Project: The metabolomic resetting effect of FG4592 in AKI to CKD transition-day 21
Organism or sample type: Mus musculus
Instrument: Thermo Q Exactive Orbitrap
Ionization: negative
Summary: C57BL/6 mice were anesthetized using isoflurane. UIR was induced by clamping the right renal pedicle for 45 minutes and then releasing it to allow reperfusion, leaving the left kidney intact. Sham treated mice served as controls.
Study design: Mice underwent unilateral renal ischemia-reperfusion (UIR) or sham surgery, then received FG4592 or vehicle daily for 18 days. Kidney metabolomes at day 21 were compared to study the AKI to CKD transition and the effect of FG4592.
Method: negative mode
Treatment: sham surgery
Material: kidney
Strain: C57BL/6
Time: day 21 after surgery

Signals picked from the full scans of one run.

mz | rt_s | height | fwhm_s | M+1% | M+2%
302.034 | 380 | 5.7e4 | 4 | - | -
376.075 | 380 | 3.8e4 | 4 | - | -
158.118 | 380 | 2.9e4 | 4 | - | -
522.220 | 380 | 2.8e4 | 2 | - | -
184.097 | 381 | 2.4e5 | 4 | 10 | -
323.089 | 381 | 6.5e5 | 4 | 17 | -
171.946 | 381 | 3.4e5 | 73 | - | -
291.993 | 381 | 9.9e4 | 5 | - | -
365.136 | 381 | 5.9e4 | 4 | - | -
366.033 | 381 | 3.9e4 | 4 | - | -
274.892 | 381 | 3.8e4 | 10 | - | -
377.110 | 381 | 3.2e4 | 5 | - | -
260.055 | 381 | 3.1e4 | 3 | - | -
367.081 | 381 | 2.8e4 | 4 | - | -
264.092 | 382 | 7.1e4 | 5 | 15 | -
211.097 | 382 | 2.8e4 | 5 | - | -
228.124 | 383 | 1.3e5 | 4 | 9 | -
217.017 | 383 | 1.0e5 | 4 | - | -
485.143 | 383 | 4.6e4 | 3 | - | -
409.082 | 384 | 1.1e5 | 4 | 21 | -
308.118 | 384 | 3.6e4 | 4 | - | -
570.627 | 384 | 1.6e5 | 4 | 56 | -
226.120 | 384 | 3.7e4 | 4 | - | -
226.966 | 384 | 2.6e4 | 4 | - | -
288.937 | 384 | 3.8e4 | 6 | - | -
152.045 | 384 | 2.8e4 | 12 | - | -
283.083 | 385 | 8.6e4 | 5 | - | -
204.066 | 387 | 1.0e5 | 5 | - | -
321.156 | 387 | 5.8e4 | 3 | - | -
296.101 | 387 | 4.0e4 | 11 | - | -
208.061 | 387 | 2.9e4 | 13 | - | -
122.023 | 387 | 5.3e5 | 9 | - | -
143.915 | 387 | 4.7e5 | 12 | - | -
329.031 | 387 | 4.2e5 | 4 | - | -
121.028 | 387 | 3.0e5 | 50 | - | -
275.024 | 387 | 6.6e4 | 4 | - | -
172.946 | 387 | 4.5e4 | 122 | - | -
169.952 | 387 | 2.6e4 | 21 | - | -
87.007 | 388 | 4.8e5 | 228 | - | -
162.055 | 388 | 3.8e5 | 4 | - | -
208.934 | 388 | 3.8e5 | 4 | - | -
115.919 | 388 | 3.1e5 | 4 | - | -
266.021 | 388 | 2.4e5 | 4 | - | -
280.956 | 388 | 1.9e5 | 4 | - | -
222.026 | 388 | 1.7e5 | 3 | - | -
174.022 | 388 | 1.5e5 | 5 | - | -
215.032 | 388 | 1.4e5 | 6 | - | -
297.958 | 388 | 1.4e5 | 4 | - | -
210.931 | 388 | 1.4e5 | 6 | - | -
312.014 | 388 | 1.3e5 | 5 | - | -
433.115 | 388 | 1.3e5 | 7 | 26 | -
327.991 | 388 | 1.3e5 | 4 | - | -
239.104 | 388 | 1.1e5 | 5 | - | -
253.968 | 388 | 8.1e4 | 4 | - | -
272.151 | 388 | 7.9e4 | 3 | - | -
244.038 | 388 | 7.7e4 | 6 | - | -
199.030 | 388 | 7.6e4 | 4 | - | -
268.018 | 388 | 7.2e4 | 4 | - | -
82.953 | 388 | 6.5e4 | 142 | - | -
194.045 | 388 | 5.9e4 | 5 | - | -
286.913 | 388 | 5.5e4 | 5 | - | -
377.087 | 388 | 5.2e4 | 4 | - | -
334.134 | 388 | 5.0e4 | 10 | - | -
345.964 | 388 | 4.9e4 | 5 | - | -
269.015 | 388 | 4.8e4 | 5 | - | -
314.011 | 388 | 4.7e4 | 6 | - | -
217.030 | 388 | 4.5e4 | 5 | - | -
116.920 | 388 | 4.3e4 | 6 | - | -
347.960 | 388 | 3.4e4 | 3 | - | -
209.934 | 388 | 3.3e4 | 7 | - | -
324.946 | 388 | 3.3e4 | 5 | - | -
340.188 | 388 | 3.1e4 | 7 | - | -
280.975 | 388 | 2.9e4 | 5 | - | -
365.003 | 388 | 2.8e4 | 7 | - | -
154.946 | 388 | 2.6e4 | 25 | - | -
540.114 | 389 | 4.2e5 | 4 | - | -
550.143 | 389 | 3.8e5 | 5 | - | -
204.070 | 389 | 2.8e5 | 5 | - | -
91.002 | 389 | 1.7e5 | 241 | - | -
277.084 | 389 | 9.0e4 | 5 | - | -
117.054 | 389 | 8.0e4 | 251 | - | -
371.135 | 389 | 4.6e4 | 5 | - | -
258.135 | 389 | 3.3e4 | 7 | - | -
245.140 | 389 | 3.1e4 | 8 | - | -
197.081 | 391 | 4.7e4 | 7 | - | -
294.085 | 392 | 3.1e5 | 3 | 10 | -
335.126 | 392 | 1.4e5 | 3 | - | -
284.056 | 392 | 1.2e5 | 2 | - | -
248.079 | 392 | 1.2e5 | 4 | - | -
336.073 | 392 | 7.4e4 | 4 | - | -
279.103 | 392 | 7.4e4 | 4 | - | -
331.002 | 392 | 4.8e4 | 3 | - | -
275.105 | 392 | 3.9e4 | 5 | - | -
453.083 | 392 | 3.9e4 | 5 | - | -
153.055 | 392 | 3.7e4 | 48 | - | -
326.111 | 393 | 2.8e4 | 2 | - | -
222.077 | 393 | 2.6e4 | 8 | - | -
310.087 | 394 | 3.2e4 | 2 | - | -
423.145 | 394 | 3.1e4 | 3 | - | -
227.997 | 395 | 1.9e5 | 5 | 10 | -
230.140 | 395 | 5.9e4 | 4 | - | -
287.198 | 395 | 2.7e4 | 3 | - | -
247.028 | 395 | 3.8e4 | 5 | - | -
182.082 | 396 | 9.4e4 | 4 | - | -
407.066 | 396 | 4.3e4 | 4 | - | -
143.915 | 396 | 4.6e5 | 81 | - | -
394.057 | 396 | 1.2e5 | 3 | - | -
200.986 | 396 | 1.1e5 | 4 | - | -
367.038 | 396 | 8.3e4 | 3 | - | -
331.061 | 396 | 6.8e4 | 3 | - | -
415.023 | 396 | 4.6e4 | 3 | - | -
505.061 | 396 | 4.3e4 | 2 | - | -
369.035 | 396 | 3.7e4 | 3 | - | -
195.113 | 397 | 4.4e4 | 4 | - | -
319.141 | 398 | 1.7e5 | 4 | 16 | -
145.086 | 399 | 7.5e4 | 10 | - | -
467.189 | 399 | 6.1e4 | 3 | - | -
317.209 | 399 | 5.2e4 | 3 | - | -
504.119 | 399 | 2.8e4 | 2 | - | -
175.097 | 399 | 4.4e4 | 6 | - | -
689.320 | 399 | 2.7e4 | 4 | - | -
214.108 | 400 | 8.6e4 | 5 | - | -
361.152 | 400 | 5.0e4 | 8 | - | -
187.905 | 400 | 3.8e4 | 100 | - | -
299.071 | 401 | 3.8e4 | 4 | - | -
241.977 | 401 | 4.5e4 | 8 | - | -
347.136 | 401 | 2.6e4 | 6 | - | -
359.126 | 402 | 2.0e5 | 10 | 18 | -
321.095 | 402 | 4.6e4 | 4 | - | -
401.158 | 403 | 6.9e4 | 4 | 20 | -
155.070 | 403 | 3.2e4 | 9 | - | -
184.097 | 404 | 3.4e5 | 4 | 10 | -
163.039 | 404 | 1.2e5 | 8 | - | -
172.097 | 404 | 4.7e5 | 5 | 9 | -
242.049 | 404 | 1.7e5 | 4 | 12 | -
288.937 | 405 | 3.4e4 | 61 | - | -
272.151 | 405 | 2.9e4 | 3 | - | -
277.958 | 405 | 3.5e4 | 4 | - | -
275.961 | 405 | 3.4e4 | 4 | - | -
197.049 | 406 | 1.9e5 | 5 | 10 | -
317.209 | 406 | 2.8e4 | 3 | - | -
278.107 | 407 | 1.9e5 | 3 | 12 | -
248.006 | 407 | 8.1e4 | 5 | - | -
228.124 | 408 | 1.2e5 | 8 | - | -
247.028 | 408 | 1.2e5 | 4 | - | -
226.108 | 408 | 3.9e4 | 6 | - | -
437.088 | 408 | 3.6e4 | 4 | - | -
241.039 | 408 | 2.9e4 | 3 | - | -
230.997 | 408 | 1.4e5 | 5 | - | -
429.084 | 408 | 6.3e4 | 3 | - | -
150.041 | 408 | 2.5e4 | 39 | - | -
218.082 | 409 | 1.2e5 | 4 | - | -
223.109 | 409 | 6.4e4 | 4 | - | -
297.067 | 410 | 4.8e4 | 3 | - | -
336.019 | 410 | 3.2e4 | 4 | - | -
299.089 | 410 | 3.0e4 | 4 | - | -
467.190 | 411 | 9.6e4 | 3 | 17 | -
124.955 | 411 | 5.8e4 | 6 | - | -
146.938 | 411 | 4.1e4 | 201 | - | -
440.171 | 411 | 3.7e4 | 3 | - | -
349.964 | 411 | 5.9e5 | 4 | - | -
347.964 | 411 | 3.5e5 | 4 | - | -
350.966 | 411 | 2.8e5 | 4 | - | -
129.055 | 411 | 2.4e5 | 6 | - | -
348.966 | 411 | 2.1e5 | 4 | - | -
355.968 | 411 | 1.3e5 | 4 | 19 | -
126.953 | 411 | 4.0e4 | 4 | - | -
196.941 | 411 | 3.7e4 | 6 | - | -
488.155 | 411 | 3.1e4 | 3 | - | -
162.961 | 411 | 2.9e4 | 4 | - | -
238.909 | 411 | 2.9e4 | 4 | - | -
343.967 | 411 | 2.7e4 | 4 | - | -
504.120 | 411 | 2.7e4 | 3 | - | -
160.964 | 411 | 7.2e4 | 6 | - | -
236.912 | 412 | 3.2e5 | 6 | 7 | -
116.974 | 412 | 4.8e4 | 6 | - | -
245.093 | 413 | 8.0e4 | 5 | - | -
144.915 | 414 | 6.6e4 | 123 | - | -
331.004 | 414 | 3.6e4 | 3 | - | -
174.955 | 414 | 6.4e5 | 65 | - | -
415.162 | 414 | 5.4e4 | 3 | - | -
218.997 | 414 | 4.4e4 | 4 | - | -
215.937 | 414 | 3.0e4 | 82 | - | -
185.962 | 415 | 1.2e5 | 124 | - | -
274.167 | 415 | 5.7e4 | 8 | - | -
141.920 | 415 | 3.0e4 | 175 | - | -
202.018 | 415 | 2.9e5 | 4 | 7 | -
203.002 | 415 | 5.7e4 | 4 | - | -
161.071 | 415 | 3.7e4 | 4 | - | -
214.108 | 417 | 6.4e4 | 4 | - | -
152.001 | 417 | 3.0e4 | 143 | - | -
230.997 | 417 | 8.6e4 | 5 | - | -
315.193 | 417 | 6.7e4 | 3 | - | -
268.029 | 418 | 2.0e5 | 3 | 16 | -
372.215 | 418 | 2.9e4 | 7 | - | -
217.995 | 420 | 5.2e4 | 4 | - | -
129.055 | 421 | 2.3e5 | 58 | - | -
243.037 | 421 | 3.5e4 | 14 | - | -
363.167 | 421 | 2.9e4 | 8 | - | -
261.135 | 421 | 3.6e4 | 10 | - | -
313.087 | 421 | 4.0e4 | 4 | - | -
761.386 | 421 | 2.9e4 | 4 | - | -
171.946 | 422 | 3.3e5 | 89 | - | -
271.156 | 422 | 4.8e4 | 21 | - | -
243.045 | 422 | 1.4e5 | 3 | - | -
197.030 | 423 | 7.7e4 | 17 | - | -
239.997 | 423 | 7.1e4 | 4 | - | -
122.024 | 423 | 4.9e5 | 28 | - | -
333.030 | 423 | 1.0e5 | 3 | 12 | -
418.210 | 423 | 7.4e4 | 3 | 26 | -
210.994 | 424 | 7.2e4 | 5 | - | -
274.924 | 425 | 2.5e5 | 3 | - | -
272.927 | 425 | 1.8e5 | 4 | - | -
242.140 | 425 | 1.5e5 | 5 | 16 | -
484.891 | 425 | 1.3e5 | 2 | 29 | 82
276.921 | 425 | 1.3e5 | 3 | - | -
482.894 | 425 | 7.9e4 | 2 | - | -
319.873 | 425 | 5.7e4 | 3 | - | -
299.946 | 425 | 5.6e4 | 3 | - | -
321.870 | 425 | 5.3e4 | 3 | - | -
301.943 | 425 | 5.0e4 | 3 | - | -
238.947 | 425 | 4.7e4 | 3 | - | -
488.885 | 425 | 4.0e4 | 2 | - | -
363.863 | 425 | 2.9e4 | 3 | - | -
279.990 | 425 | 2.8e4 | 4 | - | -
342.921 | 425 | 2.7e4 | 3 | - | -
152.046 | 425 | 2.7e4 | 54 | - | -
416.194 | 426 | 1.3e5 | 4 | 24 | -
275.105 | 426 | 1.3e5 | 4 | 17 | -
455.070 | 426 | 5.7e4 | 7 | - | -
236.949 | 426 | 4.9e4 | 3 | - | -
243.172 | 426 | 4.0e4 | 4 | - | -
296.981 | 426 | 3.4e4 | 6 | - | -
365.860 | 426 | 3.0e4 | 2 | - | -
340.924 | 426 | 2.9e4 | 2 | - | -
228.124 | 426 | 3.7e5 | 4 | 11 | -
294.111 | 426 | 5.0e4 | 4 | - | -
440.110 | 426 | 2.9e4 | 4 | - | -
789.351 | 427 | 7.3e4 | 6 | 75 | -
313.100 | 428 | 2.8e5 | 6 | 13 | 38
277.124 | 428 | 1.7e5 | 5 | 24 | -
361.085 | 428 | 4.7e4 | 5 | - | -
243.045 | 428 | 7.8e4 | 3 | - | -
340.119 | 429 | 2.3e5 | 5 | 12 | -
266.115 | 429 | 1.4e5 | 3 | - | -
345.120 | 429 | 3.2e4 | 5 | - | -
303.139 | 429 | 2.6e4 | 4 | - | -
293.079 | 430 | 6.9e4 | 3 | - | -
305.148 | 430 | 2.9e4 | 5 | - | -
261.125 | 430 | 4.7e4 | 12 | - | -
238.072 | 431 | 2.9e4 | 9 | - | -
219.124 | 432 | 9.0e4 | 7 | - | -
215.082 | 432 | 6.4e4 | 3 | - | -
245.096 | 432 | 2.8e4 | 15 | - | -
326.089 | 432 | 1.3e5 | 3 | 15 | -
374.183 | 432 | 2.5e4 | 2 | - | -
265.120 | 433 | 2.7e4 | 3 | - | -
181.991 | 433 | 9.2e4 | 5 | - | -
189.113 | 434 | 8.5e4 | 6 | - | -
332.163 | 434 | 1.4e5 | 3 | 15 | -
227.083 | 434 | 3.9e4 | 3 | - | -
220.098 | 434 | 3.4e4 | 5 | - | -
227.129 | 434 | 9.9e4 | 37 | 20 | -
430.209 | 434 | 4.5e4 | 4 | - | -
366.977 | 434 | 2.9e4 | 3 | - | -
368.974 | 434 | 2.6e4 | 3 | - | -
206.082 | 435 | 4.3e5 | 5 | 11 | -
435.142 | 435 | 5.3e4 | 4 | - | -
184.097 | 437 | 1.7e5 | 5 | - | -
125.034 | 437 | 2.2e5 | 93 | - | -
134.060 | 437 | 8.5e4 | 4 | - | -
784.153 | 437 | 3.5e4 | 3 | - | -
259.098 | 438 | 6.4e4 | 5 | - | -
190.050 | 438 | 3.7e4 | 5 | - | -
911.459 | 438 | 3.3e4 | 3 | - | -
245.013 | 439 | 1.3e5 | 5 | - | -
867.943 | 439 | 4.3e4 | 3 | 74 | -
215.129 | 440 | 6.4e4 | 30 | - | -
171.056 | 440 | 4.6e4 | 6 | - | -
293.079 | 440 | 3.1e4 | 3 | - | -
431.100 | 440 | 2.9e4 | 4 | - | -
213.040 | 440 | 2.6e4 | 8 | - | -
153.018 | 441 | 2.6e5 | 7 | 6 | -
677.352 | 441 | 8.2e4 | 4 | 56 | -
347.136 | 441 | 7.6e4 | 4 | - | -
260.093 | 442 | 3.5e4 | 4 | - | -
273.129 | 442 | 1.0e5 | 3 | - | -
210.077 | 442 | 5.3e4 | 5 | - | -
381.097 | 442 | 2.6e4 | 3 | - | -
232.119 | 443 | 1.7e5 | 4 | - | -
744.911 | 443 | 7.4e4 | 5 | 87 | -
146.081 | 443 | 6.7e4 | 4 | - | -
391.126 | 443 | 5.3e4 | 4 | - | -
326.083 | 443 | 2.6e4 | 4 | - | -
416.194 | 444 | 5.5e4 | 4 | - | -
134.046 | 444 | 6.5e5 | 161 | - | -
332.060 | 444 | 2.9e5 | 4 | 12 | 38
359.079 | 444 | 1.3e5 | 4 | - | -
296.083 | 444 | 1.0e5 | 4 | - | -
379.006 | 444 | 5.7e4 | 3 | - | -
143.070 | 444 | 5.3e4 | 48 | - | -
284.024 | 444 | 4.6e4 | 4 | - | -
244.998 | 444 | 3.9e4 | 16 | - | -
280.975 | 444 | 3.3e4 | 15 | - | -
178.050 | 445 | 2.1e5 | 6 | - | -
134.060 | 445 | 8.5e4 | 5 | - | -
291.182 | 445 | 4.3e4 | 13 | - | -
261.045 | 446 | 4.5e4 | 12 | - | -
137.023 | 446 | 3.1e5 | 122 | - | -
126.030 | 446 | 1.2e5 | 149 | - | -
142.050 | 447 | 3.2e5 | 74 | - | -
186.113 | 447 | 1.3e5 | 7 | - | -
213.964 | 447 | 5.2e4 | 7 | - | -
257.069 | 447 | 3.1e4 | 2 | - | -
157.930 | 447 | 4.1e4 | 104 | - | -
243.078 | 448 | 1.7e5 | 3 | - | -
445.079 | 448 | 3.9e4 | 3 | - | -
121.028 | 449 | 2.9e5 | 47 | - | -
150.041 | 449 | 2.7e4 | 26 | - | -
240.911 | 450 | 5.6e5 | 4 | - | -
244.906 | 450 | 3.6e5 | 3 | - | -
269.928 | 450 | 3.5e5 | 4 | - | -
267.931 | 450 | 3.3e5 | 4 | - | -
133.024 | 450 | 2.0e5 | 3 | - | -
87.019 | 450 | 1.7e5 | 3 | - | -
410.009 | 450 | 1.3e5 | 4 | - | -
412.007 | 450 | 1.3e5 | 4 | - | -
271.925 | 450 | 1.2e5 | 4 | - | -
252.937 | 450 | 1.1e5 | 4 | - | -
250.940 | 450 | 1.0e5 | 3 | - | -
246.903 | 450 | 8.5e4 | 3 | - | -
200.994 | 450 | 7.5e4 | 3 | - | -
414.004 | 450 | 4.8e4 | 3 | - | -
290.894 | 450 | 3.7e4 | 4 | - | -
288.897 | 450 | 3.0e4 | 4 | - | -
149.994 | 451 | 4.3e5 | 33 | - | -
446.083 | 451 | 1.6e5 | 5 | 33 | -
422.984 | 451 | 4.3e4 | 5 | - | -
174.055 | 451 | 3.3e4 | 7 | - | -
196.098 | 451 | 3.0e4 | 7 | - | -
160.076 | 452 | 6.2e5 | 5 | 9 | -
303.993 | 452 | 2.5e5 | 4 | 14 | -
272.055 | 452 | 1.2e5 | 4 | - | -
240.043 | 452 | 5.9e4 | 4 | - | -
409.142 | 452 | 5.7e4 | 3 | - | -
267.063 | 452 | 4.4e4 | 4 | - | -
289.045 | 452 | 4.0e4 | 5 | - | -
318.048 | 452 | 2.9e4 | 3 | - | -
387.204 | 452 | 2.9e4 | 4 | - | -
257.188 | 452 | 2.7e4 | 13 | - | -
378.033 | 452 | 4.3e4 | 4 | - | -
262.026 | 452 | 3.6e4 | 5 | - | -
334.026 | 452 | 2.8e4 | 3 | - | -
456.284 | 452 | 2.5e4 | 3 | - | -
263.130 | 453 | 2.6e4 | 19 | - | -
142.069 | 453 | 5.4e4 | 5 | - | -
377.087 | 453 | 2.6e4 | 31 | - | -
245.094 | 454 | 2.0e5 | 4 | 16 | -
247.156 | 454 | 3.1e4 | 11 | - | -
186.059 | 454 | 3.0e4 | 4 | - | -
213.880 | 454 | 9.3e4 | 151 | - | -
330.204 | 454 | 4.6e4 | 3 | - | -
356.100 | 455 | 3.4e4 | 3 | - | -
375.132 | 456 | 4.9e5 | 3 | 18 | -
255.089 | 456 | 4.7e5 | 3 | 13 | -
438.128 | 456 | 4.5e5 | 3 | 17 | -
459.094 | 456 | 5.4e4 | 4 | - | -
493.069 | 456 | 3.5e4 | 2 | - | -
197.049 | 456 | 1.1e5 | 5 | - | -
254.013 | 457 | 9.8e4 | 5 | - | -
279.019 | 457 | 4.5e4 | 4 | - | -
455.099 | 457 | 3.2e4 | 8 | - | -
159.102 | 458 | 9.3e4 | 40 | - | -
483.098 | 458 | 3.1e4 | 3 | - | -
337.040 | 458 | 4.3e4 | 4 | - | -
399.207 | 458 | 3.9e4 | 4 | - | -
815.938 | 460 | 5.4e4 | 6 | 97 | -
301.070 | 460 | 3.5e4 | 3 | - | -
216.124 | 461 | 2.9e5 | 4 | 12 | -
229.108 | 461 | 3.1e4 | 6 | - | -
203.002 | 461 | 1.6e5 | 5 | - | -
256.156 | 461 | 6.7e4 | 4 | - | -
293.017 | 461 | 5.2e4 | 4 | - | -
242.140 | 461 | 5.2e4 | 8 | - | -
378.160 | 461 | 2.8e4 | 14 | - | -
313.932 | 461 | 3.0e4 | 17 | - | -
245.140 | 462 | 6.7e4 | 5 | - | -
288.183 | 464 | 3.4e4 | 10 | - | -
374.223 | 464 | 7.5e4 | 4 | - | -
328.084 | 464 | 5.2e4 | 4 | - | -
401.242 | 465 | 1.1e5 | 3 | 13 | -
376.220 | 465 | 2.9e4 | 3 | - | -
171.102 | 465 | 1.2e5 | 10 | 13 | -
316.152 | 465 | 2.8e4 | 2 | - | -
186.113 | 466 | 2.7e5 | 4 | 14 | -
214.108 | 466 | 6.2e4 | 5 | - | -
254.140 | 466 | 2.9e5 | 4 | 14 | -
183.004 | 466 | 5.2e4 | 7 | - | -
148.040 | 466 | 2.9e4 | 5 | - | -
247.963 | 467 | 4.0e4 | 31 | - | -
